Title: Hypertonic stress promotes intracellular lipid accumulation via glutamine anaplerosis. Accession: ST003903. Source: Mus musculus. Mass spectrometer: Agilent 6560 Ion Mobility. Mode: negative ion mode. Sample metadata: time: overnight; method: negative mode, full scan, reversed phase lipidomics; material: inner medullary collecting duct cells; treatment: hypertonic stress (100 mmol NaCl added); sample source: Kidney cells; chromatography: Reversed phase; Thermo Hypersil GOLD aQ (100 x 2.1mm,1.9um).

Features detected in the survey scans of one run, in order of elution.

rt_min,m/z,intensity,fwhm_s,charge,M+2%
15.83,345.005,1.2e4,54,-,-
15.83,733.722,1.2e4,20,-,-
15.83,1009.067,9.1e3,32,-,-
15.83,220.985,8.9e3,13,-,-
15.83,1075.063,8.5e3,16,-,-
15.85,469.021,1.4e4,44,-,-
15.85,931.060,1.0e4,46,-,-
15.85,228.991,9.0e3,10,-,-
15.87,896.675,2.2e4,27,1,-
15.87,1012.772,1.7e4,13,1,-
15.87,531.014,1.4e4,60,-,-
15.87,695.036,1.3e4,29,-,-
15.87,744.956,1.0e4,29,-,-
15.87,311.004,9.2e3,32,-,-
15.87,694.958,8.7e3,12,-,-
15.87,993.066,8.6e3,40,-,-
15.87,621.585,8.5e3,5,-,-
15.87,1023.068,8.2e3,28,-,-
15.88,814.633,2.4e4,9,1,-
15.88,817.795,1.9e4,13,1,-
15.88,264.996,1.2e4,10,-,-
15.88,218.988,9.7e3,9,-,-
15.88,944.939,9.4e3,24,-,-
15.88,995.064,9.0e3,28,-,-
15.90,938.684,1.6e4,20,1,-
15.90,369.007,1.5e4,10,-,-
15.90,304.997,1.2e4,24,-,-
15.90,377.010,1.2e4,69,-,-
15.90,861.054,1.1e4,37,-,-
15.90,209.003,1.1e4,144,-,-
15.90,1065.066,8.1e3,18,-,-
15.92,852.615,1.7e4,7,-,-
15.92,242.991,1.4e4,26,-,-
15.92,241.008,1.3e4,76,-,-
15.92,292.996,1.1e4,32,-,-
15.92,815.785,1.0e4,18,-,-
15.92,1294.917,9.8e3,34,-,-
15.92,1043.070,8.9e3,13,-,-
15.92,1041.070,8.4e3,14,-,-
15.92,1089.060,7.7e3,14,-,-
15.93,1194.924,1.3e4,45,-,-
15.93,305.006,1.2e4,9,-,-
15.93,267.001,1.2e4,24,-,-
15.93,489.022,1.1e4,13,-,-
15.93,873.055,1.0e4,103,-,-
15.93,252.991,9.3e3,8,-,-
15.93,233.003,9.3e3,8,-,-
15.93,1083.073,8.4e3,10,-,-
15.95,226.997,1.9e4,461,-,-
15.95,988.770,1.8e4,11,1,-
15.95,299.001,1.5e4,70,-,-
15.95,297.002,1.3e4,46,-,-
15.95,905.841,1.0e4,25,-,-
15.95,961.868,9.0e3,5,-,-
15.97,162.983,1.2e4,120,-,-
15.97,311.169,1.2e4,35,-,-
15.97,847.054,1.2e4,99,-,-
15.97,903.826,1.1e4,110,-,-
15.97,663.629,8.2e3,6,-,-
15.97,1087.065,8.2e3,15,-,-
15.97,218.999,8.2e3,9,-,-
15.98,194.989,2.3e4,445,-,-
15.98,273.010,1.3e4,35,-,-
15.98,176.998,1.2e4,145,-,-
16.00,940.687,1.7e4,19,-,-
16.00,760.623,1.4e4,9,-,-
16.07,875.685,1.1e4,15,-,-
16.07,941.691,9.2e3,11,-,-
16.08,829.799,1.5e4,15,1,86
16.10,239.060,1.6e4,6,-,-
16.10,313.079,1.3e4,5,-,-
16.10,1030.785,1.1e4,8,1,-
16.10,165.040,1.0e4,4,-,-
16.10,806.765,7.6e3,6,-,-
16.12,1661.350,2.5e4,14,1,54
16.12,799.669,2.1e4,18,1,-
16.12,1687.365,1.0e4,8,1,-
16.12,757.744,1.0e4,5,-,-
16.12,313.239,8.0e3,10,-,-
16.13,876.682,1.9e4,22,1,-
16.13,995.666,1.2e4,22,1,-
16.13,745.740,1.1e4,20,-,-
16.13,393.014,8.5e3,7,-,-
16.15,577.592,1.5e4,27,-,-
16.15,635.626,8.8e3,11,-,-
16.15,185.082,7.8e3,6,-,-
16.17,697.654,2.3e4,8,-,-
16.17,896.641,1.2e4,6,-,-
16.17,866.664,1.1e4,16,-,-
16.17,155.072,9.7e3,17,-,-
16.17,818.801,8.7e3,12,-,-
16.17,862.821,8.5e3,4,-,-
16.18,891.833,9.7e3,21,-,-
16.18,315.003,9.4e3,9,-,-
16.18,663.631,8.5e3,22,-,-
16.18,956.657,7.8e3,10,-,-
16.20,847.804,2.2e4,19,1,-
16.20,345.006,1.2e4,19,-,-
16.20,273.009,1.1e4,22,-,-
16.20,297.003,1.0e4,12,-,-
16.20,931.868,8.9e3,36,-,-
16.20,633.618,8.5e3,15,-,-
16.20,1009.069,7.6e3,6,-,-
16.20,776.756,7.6e3,4,-,-
16.22,761.759,1.7e4,18,-,-
16.22,985.749,9.5e3,4,-,-
16.22,945.875,8.7e3,14,-,-
16.23,591.606,1.4e4,31,-,-
16.25,271.003,8.7e3,5,-,-
16.25,1063.796,8.2e3,4,-,-
16.25,1035.066,8.1e3,30,-,-
16.27,242.988,1.3e4,19,-,-
16.27,347.004,1.0e4,10,-,-
16.28,773.773,1.4e4,15,-,-
16.28,873.825,1.0e4,18,-,-
16.30,832.608,2.1e4,57,1,-
16.30,591.572,7.8e3,25,-,-
16.32,680.655,2.4e4,6,1,-
16.32,1014.788,1.7e4,14,1,-
16.32,1145.069,8.1e3,8,-,-
16.33,887.841,1.6e4,33,1,-
16.33,266.997,1.1e4,11,-,-
16.33,263.004,1.0e4,21,-,-
16.33,1095.071,8.0e3,8,-,-
16.35,962.757,1.3e4,5,1,-
16.35,243.160,9.8e3,36,-,-
16.37,803.782,1.8e4,10,1,-
16.37,254.988,1.2e4,15,-,-
16.37,459.022,1.0e4,7,-,-
16.37,229.144,9.1e3,20,-,-
16.38,1016.802,1.1e4,9,-,-
16.38,215.092,7.9e3,14,-,-
16.42,276.993,1.4e4,8,-,-
16.42,337.028,1.1e4,16,-,-
16.42,260.997,7.9e3,10,-,-
16.43,251.004,9.8e3,17,-,-
16.43,857.832,8.5e3,6,-,-
16.45,337.000,1.2e4,16,-,-
16.45,261.000,9.0e3,11,-,-
16.46,812.653,1.2e4,6,-,-
16.46,790.551,9.6e3,23,-,-
16.46,265.009,8.9e3,11,-,-
16.46,1189.079,8.9e3,79,-,-
16.46,232.985,8.7e3,9,-,-
16.48,990.788,1.8e4,26,1,-
16.48,475.019,1.4e4,79,-,-
16.48,329.161,9.0e3,13,-,-
16.50,245.002,1.5e4,31,-,-
16.50,305.006,1.4e4,24,-,-
16.50,264.991,1.2e4,11,-,-
16.50,274.999,1.2e4,69,-,-
16.50,266.988,1.1e4,21,-,-
16.50,259.118,8.3e3,4,-,-
16.50,1173.075,8.0e3,11,-,-
16.51,875.842,2.1e4,16,1,-
16.51,1006.782,1.4e4,30,1,-
16.51,379.010,1.4e4,158,-,-
16.51,220.985,8.8e3,31,-,-
16.53,304.997,1.3e4,28,-,-
16.53,745.034,1.2e4,9,-,-
16.53,925.059,1.1e4,486,-,-
16.55,1244.920,1.5e4,78,-,-
16.55,387.015,1.5e4,85,-,-
16.55,1032.799,1.3e4,9,1,-
16.55,1157.076,7.9e3,13,-,-
16.55,1175.072,7.6e3,15,-,-
16.56,871.847,1.2e4,7,-,-
16.56,228.991,1.1e4,107,-,-
16.56,1099.071,8.2e3,15,-,-
16.56,1201.079,7.9e3,9,-,-
16.58,845.051,1.3e4,443,-,-
16.58,255.006,9.8e3,7,-,-
16.58,270.997,9.6e3,11,-,-
16.58,814.669,8.5e3,4,-,-
16.60,144.992,1.8e4,468,-,-
16.61,395.009,1.7e4,445,-,-
16.61,966.786,1.3e4,11,1,-
16.61,1144.928,1.2e4,155,-,-
16.61,1065.810,1.2e4,7,-,-
16.61,1013.779,1.0e4,5,-,-
16.61,873.854,9.7e3,7,-,-
16.61,185.028,9.5e3,8,-,-
16.61,205.006,8.3e3,19,-,-
16.63,263.001,1.2e4,11,-,-
16.63,1004.769,1.2e4,5,-,-
16.63,644.962,9.8e3,38,-,-
16.63,211.000,9.5e3,12,-,-
16.63,265.009,9.2e3,14,-,-
16.63,1083.073,9.0e3,15,-,-
16.63,1205.081,8.1e3,31,-,-
16.65,285.001,1.4e4,78,-,-
16.65,733.042,1.3e4,448,-,-
16.66,292.996,1.1e4,7,-,-
16.66,787.789,9.6e3,7,-,-
16.66,1119.073,9.4e3,370,-,-
16.68,531.013,1.5e4,57,-,-
16.68,525.025,1.4e4,449,-,-
16.68,353.008,1.4e4,141,-,-
16.68,294.998,1.3e4,82,-,-
16.68,218.988,1.1e4,24,-,-
